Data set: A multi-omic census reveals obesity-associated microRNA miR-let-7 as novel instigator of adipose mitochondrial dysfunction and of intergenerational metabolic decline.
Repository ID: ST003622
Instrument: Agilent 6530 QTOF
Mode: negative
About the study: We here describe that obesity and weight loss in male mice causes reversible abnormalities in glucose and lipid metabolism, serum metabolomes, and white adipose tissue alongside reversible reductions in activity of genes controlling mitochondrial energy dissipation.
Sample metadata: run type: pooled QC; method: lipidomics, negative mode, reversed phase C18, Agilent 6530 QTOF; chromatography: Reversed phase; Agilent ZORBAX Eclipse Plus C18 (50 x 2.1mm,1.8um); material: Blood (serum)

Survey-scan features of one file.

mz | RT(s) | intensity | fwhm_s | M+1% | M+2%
520.909 | 18 | 1.3e4 | 5 | - | -
656.883 | 18 | 1.0e4 | 3 | - | -
792.858 | 18 | 8.9e3 | 13 | - | -
384.935 | 18 | 7.4e3 | 29 | - | -
233.029 | 18 | 7.0e3 | 34 | - | -
928.833 | 18 | 4.2e3 | 13 | - | -
1064.806 | 19 | 3.7e3 | 14 | - | -
957.968 | 19 | 1.1e4 | 28 | - | -
1033.988 | 34 | 7.7e5 | 29 | 22 | 4
955.970 | 34 | 3.0e4 | 28 | 20 | -
226.979 | 34 | 7.6e3 | 26 | - | -
1647.984 | 44 | 5.4e3 | 29 | 40 | -
232.977 | 46 | 4.8e3 | 5 | - | -
197.964 | 46 | 3.3e3 | 12 | - | -
119.037 | 46 | 1.6e5 | 6 | - | -
499.172 | 46 | 4.0e3 | 6 | - | -
631.405 | 46 | 4.3e3 | 3 | 34 | -
157.124 | 47 | 1.1e4 | 3 | 14 | -
851.535 | 47 | 9.6e3 | 4 | 48 | 16
321.208 | 47 | 6.7e3 | 4 | 24 | -
365.233 | 47 | 5.6e3 | 4 | 28 | -
827.492 | 47 | 5.6e3 | 3 | 43 | 41
587.379 | 47 | 5.5e3 | 4 | 33 | -
895.559 | 47 | 4.1e3 | 3 | 51 | 19
225.151 | 47 | 3.7e3 | 3 | - | -
409.259 | 47 | 3.5e3 | 3 | - | -
293.179 | 47 | 1.1e4 | 5 | 20 | -
271.229 | 47 | 7.5e3 | 4 | 20 | -
783.465 | 48 | 7.7e3 | 5 | 50 | 47
584.324 | 48 | 6.9e3 | 13 | 46 | -
561.153 | 48 | 4.0e3 | 4 | 33 | -
807.510 | 48 | 1.7e4 | 5 | 48 | 14
325.185 | 48 | 8.4e3 | 4 | 26 | 10
156.994 | 48 | 6.0e3 | 5 | - | -
572.323 | 48 | 4.7e3 | 9 | - | -
241.182 | 49 | 2.2e4 | 3 | 19 | -
277.183 | 49 | 4.5e3 | 26 | 21 | -
625.165 | 49 | 4.0e3 | 6 | 40 | -
763.483 | 49 | 2.3e4 | 5 | 48 | 14
739.439 | 49 | 9.0e3 | 5 | 45 | 55
323.186 | 49 | 6.0e3 | 5 | 20 | -
526.315 | 50 | 4.8e3 | 5 | 38 | -
233.155 | 50 | 4.8e3 | 3 | - | -
962.023 | 50 | 3.7e3 | 4 | - | -
981.624 | 51 | 1.4e4 | 5 | - | -
1035.993 | 51 | 1.2e4 | 7 | - | -
695.413 | 51 | 9.3e3 | 7 | 43 | 45
963.004 | 51 | 3.5e3 | 5 | - | -
955.972 | 52 | 1.6e5 | 5 | 19 | 33
983.013 | 52 | 1.1e5 | 5 | 15 | -
966.000 | 52 | 6.6e4 | 5 | 22 | 4
719.457 | 52 | 2.2e4 | 6 | 42 | 11
1062.018 | 52 | 1.8e4 | 5 | 26 | 9
1079.976 | 52 | 1.3e4 | 5 | 38 | 16
1010.026 | 52 | 1.3e4 | 6 | 32 | -
978.977 | 52 | 6.0e3 | 5 | - | -
980.018 | 52 | 1.1e7 | 5 | 24 | 4
980.255 | 52 | 1.0e6 | 5 | - | -
805.986 | 52 | 7.6e4 | 5 | 17 | 3
982.267 | 52 | 3.4e4 | 4 | - | -
982.408 | 52 | 1.6e4 | 4 | - | -
994.028 | 52 | 5.7e3 | 5 | - | -
996.011 | 52 | 4.2e3 | 6 | - | -
1024.040 | 52 | 3.4e3 | 5 | - | -
1033.988 | 53 | 3.2e5 | 7 | 21 | -
600.333 | 53 | 4.0e3 | 8 | - | -
1040.038 | 53 | 8.2e3 | 5 | 31 | 16
576.330 | 53 | 7.2e3 | 8 | - | -
675.430 | 54 | 1.9e4 | 6 | 39 | 13
171.140 | 54 | 1.5e4 | 6 | 12 | -
253.143 | 54 | 5.3e3 | 7 | - | -
195.139 | 54 | 3.3e3 | 6 | - | -
651.387 | 55 | 9.2e3 | 6 | 40 | 47
552.330 | 55 | 3.5e4 | 5 | 30 | -
143.992 | 55 | 6.8e3 | 12 | - | -
607.360 | 56 | 6.0e3 | 6 | 41 | 48
174.003 | 56 | 3.8e3 | 10 | - | -
61.990 | 56 | 3.4e3 | 16 | - | -
387.027 | 56 | 7.9e3 | 11 | 15 | -
463.013 | 56 | 6.1e3 | 14 | 17 | -
225.003 | 56 | 5.4e3 | 10 | - | -
243.197 | 56 | 3.3e3 | 5 | - | -
631.400 | 57 | 1.7e4 | 7 | 37 | 11
201.038 | 57 | 9.8e3 | 38 | - | -
339.201 | 57 | 6.5e3 | 5 | 26 | 20
297.244 | 57 | 6.0e3 | 11 | 27 | -
291.009 | 57 | 3.4e3 | 11 | - | -
325.196 | 57 | 3.3e3 | 3 | 22 | -
194.990 | 57 | 2.5e4 | 16 | 7 | -
179.057 | 57 | 3.7e3 | 18 | - | -
127.002 | 58 | 1.1e4 | 34 | - | -
529.329 | 58 | 4.5e3 | 6 | 41 | -
540.328 | 59 | 4.4e3 | 7 | - | -
171.029 | 59 | 3.6e4 | 21 | 7 | -
89.026 | 60 | 7.5e3 | 18 | - | -
505.268 | 60 | 3.6e3 | 5 | 48 | -
379.246 | 60 | 3.4e3 | 10 | 36 | -
216.936 | 61 | 5.6e3 | 35 | - | -
181.072 | 61 | 4.1e3 | 24 | - | -
742.354 | 61 | 3.8e3 | 12 | 38 | -
